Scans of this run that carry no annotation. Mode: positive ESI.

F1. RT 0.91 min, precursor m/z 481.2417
Peak,m/z,Relative
1,481.243,999
2,463.232,152
3,437.235,145
4,419.207,57
5,438.240,9
6,427.847,8
7,477.801,7
8,200.084,6
9,192.857,6
10,219.144,6
11,134.903,5
12,70.081,5
13,458.839,5

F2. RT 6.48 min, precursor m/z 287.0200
Peak,m/z,Relative
1,156.011,999
2,108.044,360
3,158.007,131
4,132.013,37
5,68.049,35

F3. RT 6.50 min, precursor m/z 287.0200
Peak,m/z,Relative
1,156.011,999
2,108.044,378
3,158.007,138
4,132.014,40
5,68.049,35

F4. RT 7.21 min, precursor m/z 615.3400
Peak,m/z,Relative
1,615.345,999
2,222.211,5

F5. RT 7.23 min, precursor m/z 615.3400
Peak,m/z,Relative
1,615.345,999
2,614.342,125

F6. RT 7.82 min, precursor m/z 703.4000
Peak,m/z,Relative
1,703.398,999
2,389.191,13
3,215.778,13
4,600.524,13
5,394.924,13
6,150.962,12
7,697.315,12
8,287.752,11
9,540.133,11
10,125.147,10

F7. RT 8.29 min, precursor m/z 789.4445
Peak,m/z,Relative
1,789.444,999

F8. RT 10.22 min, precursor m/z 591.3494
Peak,m/z,Relative
1,278.189,999
2,233.132,258
3,89.059,147
4,133.084,108
5,440.298,73
6,81.060,68
7,382.224,68
8,125.886,64
9,199.045,62
10,301.301,62
11,105.122,62
12,118.017,61
13,424.896,61
14,252.848,61
15,520.145,61
16,116.094,60
17,267.974,60
18,205.185,59
19,583.085,57

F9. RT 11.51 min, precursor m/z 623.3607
Peak,m/z,Relative
1,437.235,999
2,623.359,218
3,591.331,150
4,306.943,31

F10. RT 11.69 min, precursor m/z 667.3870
Peak,m/z,Relative
1,481.261,999
2,667.385,193
3,635.359,157
4,172.075,33

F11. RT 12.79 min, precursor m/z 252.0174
Peak,m/z,Relative
1,229.001,999
2,247.011,381
3,182.834,112
4,230.999,109
5,73.057,101
6,85.939,99
7,120.840,95
8,53.079,89

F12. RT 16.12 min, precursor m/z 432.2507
Peak,m/z,Relative
1,331.130,999
2,175.015,129
3,275.067,123
4,387.194,89
5,231.079,85

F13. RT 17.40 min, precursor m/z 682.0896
Peak,m/z,Relative
1,427.000,999
2,352.981,840
3,445.010,474
4,410.968,291
5,428.979,210
6,370.992,182
7,501.018,132
8,338.929,115
9,336.950,97
10,354.958,97
11,378.908,76
12,412.949,69
13,356.939,67
14,360.898,61
15,359.028,56
16,468.025,55
17,442.957,39
18,162.987,37
19,394.006,34

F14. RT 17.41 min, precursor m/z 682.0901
Peak,m/z,Relative
1,427.000,999
2,352.981,806
3,445.010,450
4,410.968,279
5,428.979,192
6,370.992,162
7,354.958,129
8,338.929,120
9,501.018,112
10,336.950,104
11,356.937,75
12,378.909,71
13,468.027,54
14,412.948,53
15,359.028,50
16,360.897,49
17,162.988,41
18,88.968,33

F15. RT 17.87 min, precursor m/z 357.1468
Peak,m/z,Relative
1,357.147,999
2,157.192,56
3,128.983,54
4,123.888,53
5,253.861,53
6,290.707,51
7,189.139,50
8,296.291,49
9,71.895,47
10,230.910,46

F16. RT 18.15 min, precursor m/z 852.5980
Peak,m/z,Relative
1,328.179,999
2,302.200,352
3,346.191,348
4,284.190,260
5,310.168,191
6,351.193,88
7,320.207,76
8,399.214,69
9,259.156,54
10,564.121,51
11,559.281,47
12,354.679,37
13,254.209,36
14,493.400,33
15,604.385,33

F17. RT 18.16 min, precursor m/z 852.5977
Peak,m/z,Relative
1,328.179,999
2,302.200,353
3,284.189,254
4,346.190,242
5,310.168,171
6,399.216,67
7,351.195,58
8,320.210,48
9,259.158,46
10,493.402,40

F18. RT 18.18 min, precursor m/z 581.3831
Peak,m/z,Relative
1,328.179,999
2,302.200,654
3,284.189,426
4,346.190,273
5,310.168,206
6,259.158,85
7,320.210,85
8,351.194,57
9,325.214,33
10,399.215,32

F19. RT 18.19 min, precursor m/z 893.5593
Peak,m/z,Relative
1,328.179,999
2,302.200,435
3,284.190,294
4,346.189,291
5,310.168,156
6,476.197,81
7,320.211,63
8,259.158,56
9,351.194,49
10,458.185,47
11,399.215,44
12,325.217,40
13,493.402,34

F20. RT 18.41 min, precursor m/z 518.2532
Peak,m/z,Relative
1,135.080,999
2,234.111,956
3,173.096,915
4,147.079,198
5,161.095,158
6,159.180,75
7,386.468,72
8,91.090,68
9,121.947,64
10,95.048,61
11,183.826,61
12,301.318,60
13,76.895,59
14,75.881,58
15,76.942,57
16,69.953,56
17,56.069,50

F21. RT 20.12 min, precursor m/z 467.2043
Peak,m/z,Relative
1,198.964,999
2,355.079,710
3,311.089,686
4,242.954,514
5,467.205,214
6,62.981,47

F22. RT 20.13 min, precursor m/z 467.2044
Peak,m/z,Relative
1,198.965,999
2,355.080,794
3,311.090,742
4,242.954,658
5,467.204,276
6,224.943,60
7,62.981,41

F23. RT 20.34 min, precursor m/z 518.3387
Peak,m/z,Relative
1,361.155,999
2,417.218,539
3,305.094,149
4,218.167,94
5,328.803,88
6,473.281,74
7,502.820,68
8,119.880,68
9,376.194,65
10,167.974,64
11,176.924,61
12,81.035,58

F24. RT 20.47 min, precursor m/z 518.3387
Peak,m/z,Relative
1,361.156,999
2,417.218,514
3,305.092,203
4,416.455,63
5,162.968,59
6,487.242,58
7,306.219,52
8,259.135,52
9,185.024,52
10,510.956,51
11,64.912,51
12,68.045,51
13,273.216,50
14,405.497,50
15,238.177,49
16,127.894,48
17,56.950,46

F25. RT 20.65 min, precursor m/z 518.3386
Peak,m/z,Relative
1,361.156,999
2,417.218,551
3,305.095,186
4,473.277,105
5,462.441,39
6,379.167,37
7,320.294,36
8,499.204,33
9,378.088,33
10,367.851,32

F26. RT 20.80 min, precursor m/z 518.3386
Peak,m/z,Relative
1,361.156,999
2,417.219,547
3,305.094,258
4,473.281,47
5,125.041,44
6,408.751,42
7,311.158,42
8,56.949,41
9,440.212,41
10,190.092,39
11,125.878,39
12,172.915,39
13,463.367,39
14,304.303,38
15,169.218,38
16,338.794,38
17,94.907,37
18,219.972,36
19,77.057,34
20,183.932,33
21,71.968,33
22,54.932,33
23,56.923,32

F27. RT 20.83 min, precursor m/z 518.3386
Peak,m/z,Relative
1,361.155,999
2,417.219,602
3,305.093,236
4,473.282,102
5,197.912,71
6,456.268,50
7,242.217,48
8,155.923,46
9,213.817,43
10,185.019,40

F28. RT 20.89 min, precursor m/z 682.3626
Peak,m/z,Relative
1,581.242,999
2,393.086,878
3,337.023,836
4,525.180,805
5,582.245,345
6,526.181,261
7,147.117,242
8,469.115,233
9,239.046,142
10,394.088,87
11,295.107,74
12,637.304,72
13,338.027,71
14,351.169,47
15,83.049,46
16,501.611,43
17,64.964,43
18,170.179,42
19,411.093,40
20,606.937,39
21,233.143,39
22,185.017,37
23,449.697,37
24,145.850,35

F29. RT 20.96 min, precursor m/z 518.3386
Peak,m/z,Relative
1,361.155,999
2,417.218,563
3,305.094,188
4,473.275,72
5,279.886,43
6,153.935,42
7,373.217,39
8,398.828,35
9,292.079,34
10,139.156,33
11,127.944,32
12,77.085,32
13,57.046,32
14,131.994,31

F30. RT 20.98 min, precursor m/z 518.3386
Peak,m/z,Relative
1,361.156,999
2,417.218,637
3,305.094,161
4,473.282,114
5,489.442,55
6,103.131,46
7,124.121,41
8,328.922,40
9,116.115,39
10,193.977,38
11,75.037,37
12,73.984,36

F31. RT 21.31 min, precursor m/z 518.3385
Peak,m/z,Relative
1,361.156,999
2,417.218,510
3,305.093,245
4,473.282,81
5,188.018,47
6,408.221,43
7,60.088,41
8,171.115,39
9,88.085,38
10,70.922,38
11,94.949,37
12,278.132,36
13,472.746,34
14,51.024,34
15,59.079,32

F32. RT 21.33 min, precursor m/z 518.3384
Peak,m/z,Relative
1,361.156,999
2,417.220,567
3,305.093,165
4,473.278,69
5,377.136,39
6,191.151,39
7,321.139,38
8,459.460,37
9,396.745,36
10,317.035,35
11,100.138,34

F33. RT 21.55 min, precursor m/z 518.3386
Peak,m/z,Relative
1,361.156,999
2,417.219,633
3,305.094,261
4,473.283,130
5,321.869,59
6,297.209,55
7,343.930,51
8,327.153,48
9,190.133,48
10,156.967,48
11,100.985,45
12,125.830,45
13,89.109,45

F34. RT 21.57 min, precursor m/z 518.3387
Peak,m/z,Relative
1,361.155,999
2,417.219,661
3,305.093,209
4,473.280,138
5,316.163,79
6,130.000,52
7,453.344,51
8,336.978,51
9,368.727,51
10,237.199,49
11,185.120,48
12,486.875,47
13,169.181,47
14,203.956,47
15,112.087,46
16,277.950,44
17,110.908,43
18,76.897,41

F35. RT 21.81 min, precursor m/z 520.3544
Peak,m/z,Relative
1,363.171,999
2,307.109,662
3,251.046,165
4,89.059,78
5,133.084,61
6,419.231,48
7,94.883,36
8,269.326,35
9,348.089,35
10,322.075,34
11,140.815,33
12,273.990,32
13,350.216,31
14,116.878,31
15,188.086,31
16,195.098,30

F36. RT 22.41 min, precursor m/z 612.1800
Peak,m/z,Relative
1,91.057,999
2,239.095,483
3,299.061,458
4,167.055,451
5,301.060,438
6,357.068,414
7,285.009,382
8,420.993,307
9,241.092,304
10,287.010,279
11,355.070,221
12,303.019,200
13,300.062,195
14,305.018,182
15,268.978,181
16,149.045,178
17,240.096,174
18,270.976,163
19,356.071,161
20,286.009,149
21,346.972,138
22,304.020,104
23,73.046,89
24,221.083,85
25,375.075,84
26,225.040,84
27,93.053,83
28,418.992,82
29,169.051,81
30,344.975,81
31,288.984,79
32,114.072,75
33,419.993,73
34,168.054,71
35,92.056,70
36,269.977,62

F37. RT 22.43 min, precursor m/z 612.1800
Peak,m/z,Relative
1,91.057,999
2,239.095,528
3,167.055,474
4,299.062,457
5,285.009,422
6,357.067,411
7,301.059,408
8,287.009,282
9,303.019,249
10,241.091,247
11,420.992,245
12,355.069,232
13,300.062,208
14,149.044,186
15,270.975,186
16,286.010,180
17,268.977,171
18,240.096,159
19,346.974,154
20,305.018,149
21,356.071,145
22,93.054,114
23,168.055,109
24,304.019,101
25,269.977,99
26,288.986,97
27,221.084,87
28,114.073,84
29,73.046,83
30,169.051,81
31,92.056,78
32,418.997,77
33,419.995,77
34,344.972,76
35,225.042,72
36,223.082,57

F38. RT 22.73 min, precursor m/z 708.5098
Peak,m/z,Relative
1,495.266,999
2,439.203,310
3,551.326,185
4,383.142,50

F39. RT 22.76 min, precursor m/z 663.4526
Peak,m/z,Relative
1,495.265,999
2,439.202,770
3,383.140,260
4,551.327,74
5,327.077,45

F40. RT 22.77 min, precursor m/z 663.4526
Peak,m/z,Relative
1,495.265,999
2,439.203,776
3,383.140,292
4,551.328,68
5,327.077,42

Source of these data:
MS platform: Q Exactive
Run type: blank
Dataset: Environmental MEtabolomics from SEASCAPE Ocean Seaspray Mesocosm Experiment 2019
